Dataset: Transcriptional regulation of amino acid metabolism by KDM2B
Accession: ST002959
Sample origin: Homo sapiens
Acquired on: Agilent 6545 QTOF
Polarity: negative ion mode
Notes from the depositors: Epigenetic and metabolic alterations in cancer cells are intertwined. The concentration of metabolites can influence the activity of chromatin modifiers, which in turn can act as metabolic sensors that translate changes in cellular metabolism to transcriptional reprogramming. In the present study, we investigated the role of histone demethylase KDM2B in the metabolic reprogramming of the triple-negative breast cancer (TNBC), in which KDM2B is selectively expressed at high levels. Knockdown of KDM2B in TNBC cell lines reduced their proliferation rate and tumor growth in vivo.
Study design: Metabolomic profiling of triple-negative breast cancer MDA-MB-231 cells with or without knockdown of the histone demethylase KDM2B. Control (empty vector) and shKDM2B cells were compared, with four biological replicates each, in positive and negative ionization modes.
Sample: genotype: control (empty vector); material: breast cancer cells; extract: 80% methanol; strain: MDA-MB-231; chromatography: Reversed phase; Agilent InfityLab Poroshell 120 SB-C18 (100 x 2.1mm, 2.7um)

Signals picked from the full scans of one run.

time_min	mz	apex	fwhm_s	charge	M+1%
1.93	488.0438	9.0e4	5	-	-
1.93	115.0386	7.3e4	5	-	-
1.93	193.8146	7.0e4	7	-	-
1.93	440.0391	6.9e4	3	-	-
1.93	377.0357	5.9e4	6	-	-
1.93	407.1243	5.6e4	3	-	-
1.93	439.0318	5.0e4	3	-	-
1.93	219.0310	4.2e4	25	-	-
1.93	209.0034	3.7e4	8	-	-
1.95	174.0395	3.6e5	7	-	-
1.95	330.0611	1.3e5	4	-	-
1.95	231.0301	1.2e5	5	-	-
1.95	581.1088	1.2e5	4	-	-
1.95	242.0278	1.0e5	5	-	-
1.95	211.9958	7.5e4	7	-	-
1.95	554.0190	6.3e4	5	-	-
1.95	218.0662	5.9e4	5	-	-
1.95	125.1297	4.0e4	3	-	-
1.96	292.8711	2.3e5	8	-	-
1.96	176.0361	2.1e5	16	-	-
1.96	186.9964	1.7e5	7	-	-
1.96	98.9476	1.2e5	21	-	-
1.96	201.9668	9.4e4	7	-	-
1.96	213.0121	7.9e4	6	-	-
1.96	263.0707	7.8e4	6	-	-
1.96	554.1233	7.1e4	5	-	-
1.96	687.9431	7.1e4	5	-	-
1.96	457.1012	6.6e4	5	-	-
1.96	357.0022	5.7e4	7	-	-
1.96	163.0046	5.5e4	13	-	-
1.96	217.9307	4.3e4	4	-	-
1.97	201.8011	1.5e5	7	-	-
1.97	137.0341	1.1e5	4	-	-
1.97	543.9659	1.0e5	17	-	-
1.97	522.9869	1.0e5	45	-	-
1.97	595.0951	9.4e4	6	-	-
1.97	273.9657	7.1e4	8	-	-
1.97	286.8816	5.9e4	8	-	-
1.97	435.1187	5.7e4	3	-	-
1.97	460.0439	4.5e4	9	-	-
1.97	381.9422	4.3e4	6	-	-
1.97	305.9530	4.0e4	3	-	-
1.97	341.0296	3.8e4	5	-	-
1.97	324.0336	3.7e4	3	-	-
1.98	466.0510	1.2e5	9	1	28
1.98	520.0655	8.9e4	5	-	-
1.98	542.0463	7.7e4	9	-	-
1.98	227.9599	7.1e4	6	-	-
1.98	268.0496	5.7e4	4	-	-
1.98	600.0312	5.7e4	4	-	-
1.98	234.0596	4.4e4	7	-	-
1.99	264.0102	1.5e5	9	-	-
1.99	311.0863	1.2e5	3	-	-
1.99	253.9807	7.4e4	3	-	-
1.99	245.9491	5.6e4	4	-	-
2.00	218.0196	9.7e4	3	-	-
2.00	275.0889	8.7e4	6	-	-
2.00	213.8886	5.5e4	4	-	-
2.01	92.9264	3.5e5	4	-	-
2.01	321.0761	2.6e5	6	-	-
2.01	157.0104	1.2e5	7	-	-
2.02	400.0790	3.5e5	3	-	-
2.02	258.1822	1.5e5	3	-	-
2.02	164.9559	1.1e5	5	-	-
2.02	295.0932	9.9e4	3	-	-
2.02	410.0875	9.0e4	5	-	-
2.02	266.0277	5.7e4	3	-	-
2.02	180.9721	5.4e4	4	-	-
2.02	368.1440	5.0e4	3	-	-
2.02	438.0822	4.0e4	7	-	-
2.04	148.9512	3.6e5	5	-	-
2.04	339.0801	1.6e5	4	-	-
2.04	285.1065	8.1e4	4	-	-
2.04	253.0959	7.6e4	4	-	-
2.04	350.8946	6.5e4	4	-	-
2.04	348.8980	6.1e4	4	-	-
2.04	315.0958	4.7e4	4	-	-
2.05	182.9903	2.4e5	6	-	-
2.05	346.0558	1.8e5	6	1	11
2.05	176.0239	1.5e5	7	-	-
2.05	267.9967	1.2e5	6	-	-
2.05	428.1650	6.1e4	4	-	-
2.05	269.9940	5.2e4	6	-	-
2.05	569.5582	4.4e4	6	-	-
2.06	655.1090	2.4e5	6	1	25
2.06	248.0115	2.3e5	3	-	-
2.06	585.0227	7.0e4	6	2	43
2.06	665.0649	6.3e4	6	1	28
2.06	304.0610	5.4e4	5	-	-
2.06	600.1719	4.6e4	7	-	-
2.06	589.1435	4.5e4	5	-	-
2.06	300.0699	4.3e4	4	-	-
2.06	558.5669	3.9e4	4	-	-
2.07	709.1208	2.4e5	5	1	27
2.07	326.0490	1.6e5	5	1	17
2.07	308.0154	1.5e5	6	-	-
2.07	100.0753	1.3e5	3	-	-
2.07	322.0716	1.2e5	3	-	-
2.07	272.0177	1.2e5	6	-	-
2.07	917.2195	1.1e5	3	2	87
2.07	287.9813	8.8e4	5	-	-
2.07	789.0887	5.8e4	5	1	31
2.07	365.9994	5.7e4	6	-	-
2.07	717.0349	5.3e4	6	-	-
2.07	217.0157	5.1e4	11	-	-
2.07	274.0151	4.5e4	3	-	-
2.07	203.1027	4.5e4	3	-	-
2.07	864.6427	4.2e4	3	2	94
2.08	102.0546	2.9e5	6	-	-
2.08	338.0668	2.9e5	6	-	-
2.08	292.0480	1.9e5	6	-	-
2.08	397.0917	1.4e5	5	1	25
2.08	421.0842	1.4e5	5	-	-
2.08	278.0256	1.2e5	5	-	-
2.08	231.0141	9.7e4	6	-	-
2.08	731.1034	7.7e4	6	1	39
2.08	822.1906	6.7e4	3	1	45
2.08	928.2107	6.5e4	3	2	57
2.08	126.0547	6.3e4	6	-	-
2.08	844.1726	5.9e4	5	-	-
2.08	291.0517	5.2e4	5	-	-
2.09	649.0997	1.3e5	6	1	19
2.09	224.0326	8.4e4	6	-	-
2.09	163.0235	6.8e4	5	-	-
2.09	497.0798	4.7e4	4	-	-
2.09	419.0751	4.6e4	3	-	-
2.09	340.0585	4.5e4	3	-	-
2.10	293.0815	9.5e4	6	-	-
2.10	214.0522	7.1e4	6	-	-
2.10	354.0614	6.6e4	6	-	-
2.12	299.0373	3.4e5	6	-	-
2.12	391.1128	2.4e5	4	1	19
2.12	262.0569	1.7e5	6	1	10
2.12	359.0729	1.2e5	4	-	-
2.12	413.0941	8.8e4	3	-	-
2.12	131.0335	6.9e4	20	-	-
2.12	739.9751	5.7e4	6	1	27
2.12	316.1513	5.3e4	4	-	-
2.12	954.1952	4.1e4	3	-	-
2.12	932.2136	4.1e4	4	-	-
2.13	216.0424	3.2e5	5	-	-
2.13	226.0717	2.8e5	4	-	-
2.13	424.1363	2.8e5	4	1	20
2.13	319.0790	1.9e5	5	-	-
2.13	212.0557	1.6e5	5	-	-
2.13	531.1089	1.6e5	4	1	20
2.13	111.0185	1.4e5	7	-	-
2.13	150.0548	1.2e5	4	-	-
2.13	300.0256	1.0e5	6	-	-
2.13	341.0385	8.0e4	4	-	-
2.13	228.0872	7.7e4	4	-	-
2.13	296.0772	7.0e4	4	-	-
2.13	253.9989	6.7e4	8	-	-
2.13	357.0549	5.9e4	5	-	-
2.13	586.1780	5.7e4	4	-	-
2.13	230.0663	5.3e4	5	-	-
2.13	265.0495	5.2e4	4	-	-
2.13	553.0898	5.0e4	4	-	-
2.13	333.0937	4.7e4	4	-	-
2.13	542.2149	4.5e4	3	-	-
2.13	461.0655	4.1e4	4	-	-
2.13	311.0502	3.8e4	5	-	-
2.14	218.0395	1.1e5	3	-	-
2.14	205.0349	1.0e5	6	-	-
2.14	572.1176	9.0e4	4	1	29
2.14	523.1176	8.1e4	4	1	21
2.14	451.1097	5.8e4	5	-	-
2.14	327.0237	5.7e4	4	-	-
2.14	172.0603	3.8e4	5	-	-
2.15	110.0234	2.1e5	6	-	-
2.15	435.1185	1.7e5	6	1	22
2.15	545.0992	1.0e5	4	1	24
2.15	404.0648	6.7e4	6	-	-
2.15	264.0278	5.8e4	6	-	-
2.15	325.9972	5.6e4	4	-	-
2.15	441.0810	5.5e4	5	-	-
2.16	418.0407	2.4e5	7	-	-
2.16	663.1138	2.4e5	6	1	23
2.16	160.0605	2.0e5	5	-	-
2.16	410.0314	1.1e5	6	-	-
2.16	358.0183	1.1e5	6	-	-
2.16	498.0058	1.0e5	6	1	11
2.16	316.0419	7.4e4	7	-	-
2.16	239.0283	7.2e4	5	-	-
2.16	187.1080	4.3e4	5	-	-
2.16	284.0411	4.2e4	6	-	-
2.18	99.0073	3.0e5	6	-	-
2.18	440.0221	1.1e5	6	-	-
2.18	685.0976	6.5e4	5	-	-
2.18	174.0081	5.4e4	7	-	-
2.18	439.4812	3.8e4	6	-	-
2.19	185.0059	2.4e5	5	-	-
2.19	294.0586	2.3e5	4	1	9
2.19	116.0339	1.3e5	76	-	-
2.19	584.1400	1.2e5	9	-	-
2.19	400.0029	1.2e5	6	-	-
2.19	257.0278	7.7e4	4	-	-
2.19	214.9957	5.0e4	4	-	-
2.19	236.9778	5.0e4	4	-	-
2.19	419.9873	4.0e4	6	-	-
2.19	402.0002	4.0e4	5	-	-
2.19	667.1715	3.8e4	5	-	-
2.20	485.1013	2.3e5	6	-	-
2.20	330.0351	8.1e4	4	-	-
2.20	380.0930	4.3e4	6	-	-
2.21	259.0050	5.9e4	5	-	-
2.21	469.1066	4.4e4	7	-	-
2.21	624.1522	4.1e4	4	1	30
2.21	258.1458	4.0e4	4	-	-
2.22	279.8579	7.0e4	4	-	-
2.22	277.8606	6.2e4	5	-	-
2.24	102.9553	3.9e5	34	-	-
2.24	261.0279	1.5e5	4	-	-
2.24	245.1141	1.3e5	4	-	-
2.24	144.0289	1.1e5	3	-	-
2.24	157.0105	1.1e5	33	-	-
2.24	272.8724	5.9e4	5	-	-
2.24	308.8492	4.8e4	5	-	-
2.24	285.0731	2.8e5	5	1	14
2.24	189.0205	1.6e5	66	-	-
2.24	361.0424	6.8e4	4	-	-
2.24	225.8969	5.0e4	8	-	-
2.24	310.8460	4.4e4	5	-	-
2.26	154.9269	1.4e5	30	-	-
2.26	178.0164	8.3e4	11	-	-
2.26	403.1296	7.0e4	4	1	16
2.26	198.9358	6.2e4	9	-	-
2.26	198.8074	4.5e4	4	-	-
2.27	94.9235	2.7e5	35	-	-
2.27	201.8014	1.6e5	6	-	-
2.27	235.9260	1.3e5	9	-	-
2.27	173.0056	1.1e5	18	-	-
2.27	453.0671	8.1e4	6	1	13
2.27	213.8884	7.3e4	5	-	-
2.27	193.8146	6.7e4	6	-	-
2.27	215.8858	4.7e4	5	-	-
2.27	231.1349	4.3e4	4	-	-
2.28	205.8390	9.3e4	5	-	-
2.28	206.0479	6.7e4	10	-	-
2.29	139.0059	5.8e4	8	-	-
2.31	378.0509	1.4e5	4	1	15
2.31	418.0709	1.2e5	4	1	11
2.31	641.1917	8.9e4	4	1	28
2.31	364.1191	8.4e4	4	1	15
2.31	400.0331	7.2e4	5	-	-
2.31	440.0524	4.1e4	5	1	15
2.31	663.1742	3.7e4	4	-	-
2.32	118.0496	1.0e5	73	-	-
2.33	336.0873	1.6e5	8	1	12
2.33	144.0338	1.2e5	36	-	-
2.33	132.9450	1.1e5	36	-	-
2.33	98.9475	9.5e4	34	-	-
2.33	795.1796	6.2e4	5	1	25
2.33	217.1186	5.7e4	4	-	-
2.33	272.0886	4.2e4	4	-	-
2.33	262.0388	4.2e4	6	-	-
2.33	263.0707	3.8e4	4	-	-
2.34	276.0172	1.8e5	7	-	-
2.34	220.0644	1.6e5	5	-	-
2.34	162.8379	1.5e5	31	-	-
2.34	386.0955	1.2e5	5	2	39
2.34	229.0822	1.0e5	4	1	11
2.34	265.9886	8.1e4	7	-	-
2.34	356.0683	7.6e4	5	1	13
2.34	406.1043	7.1e4	6	1	19
2.34	410.0610	6.8e4	5	-	-
2.34	513.0973	6.3e4	5	1	24
2.34	363.1079	4.7e4	5	-	-
2.34	284.0252	4.1e4	7	-	-
2.35	257.0780	3.2e5	4	-	-
2.35	161.0252	1.7e5	13	-	-
2.35	258.1458	1.4e5	4	1	10
2.35	166.0267	1.1e5	4	-	-
2.35	689.9968	8.4e4	6	1	25
2.35	203.0336	7.4e4	5	-	-
2.35	361.1065	6.4e4	5	-	-
2.35	120.0143	4.6e4	16	-	-
2.35	160.0970	4.6e4	3	-	-
2.35	170.8320	4.3e4	5	-	-
2.35	260.0453	4.1e4	6	-	-
2.35	283.1643	3.9e4	4	-	-
2.35	198.9172	3.9e4	4	-	-
2.35	491.1933	3.9e4	4	1	21
2.36	164.9559	1.3e5	31	-	-
2.36	290.9292	8.1e4	6	1	6
2.36	202.0376	5.1e4	5	-	-
2.36	234.0784	4.3e4	5	-	-
2.36	127.0388	4.2e4	5	-	-
2.37	245.1141	3.1e5	5	1	10
2.37	231.0983	1.0e5	4	-	-
2.37	218.0303	4.8e4	4	-	-
2.38	205.0515	7.3e4	56	-	-
2.38	112.0390	4.5e4	39	-	-
2.38	275.0099	4.5e4	7	-	-
2.40	190.0170	2.6e5	5	-	-
2.40	289.0582	4.9e4	14	-	-
2.41	309.1093	2.6e5	4	1	16
2.42	235.0715	4.4e4	5	-	-
2.43	348.0874	8.3e4	6	1	14
2.43	604.9051	5.6e4	7	-	-
2.44	451.1022	2.6e5	5	1	18
2.44	441.0736	2.5e5	5	-	-
2.44	481.0915	1.2e5	4	1	17
2.44	443.0705	7.7e4	5	1	20
2.44	767.2363	7.1e4	4	1	37
2.44	246.0614	5.7e4	4	-	-
2.44	225.8970	4.7e4	5	-	-
2.44	446.1094	4.1e4	4	1	16
2.45	235.9259	1.4e5	6	-	-
2.45	201.8014	9.2e4	6	-	-
2.45	207.9305	8.5e4	6	-	-
2.45	180.8987	6.4e4	3	-	-
2.45	205.8391	6.4e4	4	-	-
2.45	198.9357	6.1e4	5	-	-
2.45	193.8147	4.3e4	5	-	-
2.47	506.1553	8.9e4	7	1	30
2.47	399.1090	4.9e4	6	1	19
2.47	262.1293	4.3e4	4	-	-
2.48	252.0878	1.7e5	6	1	14
2.48	160.0605	5.9e4	4	-	-
2.49	359.0923	1.9e5	5	1	20
2.50	158.0132	1.3e5	138	-	-
2.50	265.9885	9.2e4	8	-	-
2.50	292.9257	6.0e4	8	1	9
2.50	363.1078	6.0e4	5	-	-
2.50	236.0926	5.0e4	5	-	-
2.50	292.0431	4.9e4	6	-	-
2.50	192.0325	4.4e4	6	-	-
2.51	231.1349	3.3e5	5	1	11
2.51	176.0361	2.8e5	124	-	-
2.51	198.0738	2.6e5	6	-	-
2.51	161.0252	1.9e5	4	-	-
2.51	190.0009	1.6e5	3	-	-
2.51	147.0096	1.4e5	14	-	-
2.51	146.0254	1.2e5	13	-	-
2.51	406.1043	9.1e4	6	1	21
2.51	361.1065	7.8e4	5	-	-
2.51	689.9969	7.6e4	6	1	26
2.51	203.0337	7.4e4	5	-	-
2.51	290.9292	7.1e4	8	-	-
2.51	260.0455	6.2e4	6	-	-
2.51	180.9720	5.6e4	5	-	-
2.51	202.0375	4.8e4	5	-	-
2.51	217.0344	4.2e4	6	-	-
2.51	283.1642	4.0e4	5	1	14
2.51	198.9172	3.7e4	3	-	-
2.52	172.0606	1.8e5	5	-	-
2.52	162.0759	1.4e5	3	-	-
2.52	174.0444	9.3e4	19	-	-
2.52	160.0970	6.5e4	3	-	-
2.52	491.1931	4.8e4	5	1	21
2.53	276.0173	2.2e5	8	1	9
2.53	435.1186	8.9e4	6	1	16
2.53	433.1943	8.4e4	4	1	20
2.53	156.0654	4.9e4	6	-	-
2.53	286.0542	4.9e4	5	-	-
2.53	123.0088	4.8e4	9	-	-
2.54	199.0716	9.0e4	5	-	-
2.54	284.0252	5.6e4	7	-	-
2.54	275.0099	4.6e4	9	-	-
2.54	295.0938	4.2e4	3	1	11
2.55	162.9853	7.4e4	19	-	-
2.56	196.0721	2.3e5	4	-	-
2.56	146.0446	1.3e5	4	-	-
2.56	453.0762	5.6e4	5	1	14
2.59	485.1014	2.5e5	5	1	15
2.59	293.0815	7.9e4	11	-	-
2.59	290.0886	7.8e4	6	1	12
2.60	173.0446	8.4e4	8	-	-
2.63	305.0453	2.4e5	7	-	-
2.64	506.1555	1.8e5	5	1	21
2.65	133.0494	2.8e5	5	-	-
2.65	178.9995	1.1e5	99	-	-
2.65	359.0923	9.7e4	5	-	-
2.65	221.8510	7.8e4	7	-	-
2.65	213.8885	7.7e4	8	-	-
2.65	198.8075	4.6e4	9	-	-
2.65	188.0243	3.7e4	33	-	-
2.66	193.8146	8.2e4	10	-	-
2.67	164.9263	8.1e4	4	-	-
2.68	98.0233	2.5e5	8	-	-
2.68	160.0240	9.4e4	7	-	-
2.68	217.8648	4.0e4	8	-	-
2.69	277.0858	2.3e5	4	1	10
2.69	205.8391	1.6e5	8	-	-
2.69	207.8360	1.5e5	5	-	-
2.69	223.8484	8.2e4	7	1	12
2.69	215.8677	5.5e4	10	-	-
2.69	209.8333	4.7e4	8	-	-
2.69	177.8437	4.0e4	8	-	-
2.70	202.1077	1.8e5	8	-	-
2.70	201.8014	1.7e5	9	-	-
2.70	129.0545	1.2e5	36	-	-
2.70	364.1191	1.0e5	4	1	17
2.71	273.0725	5.6e4	5	1	10
2.73	337.0441	2.2e5	4	1	12
2.74	317.0985	3.3e5	5	1	12
2.74	286.0506	1.4e5	5	1	12
2.74	683.1673	9.6e4	5	1	31
2.74	190.0010	9.0e4	59	-	-
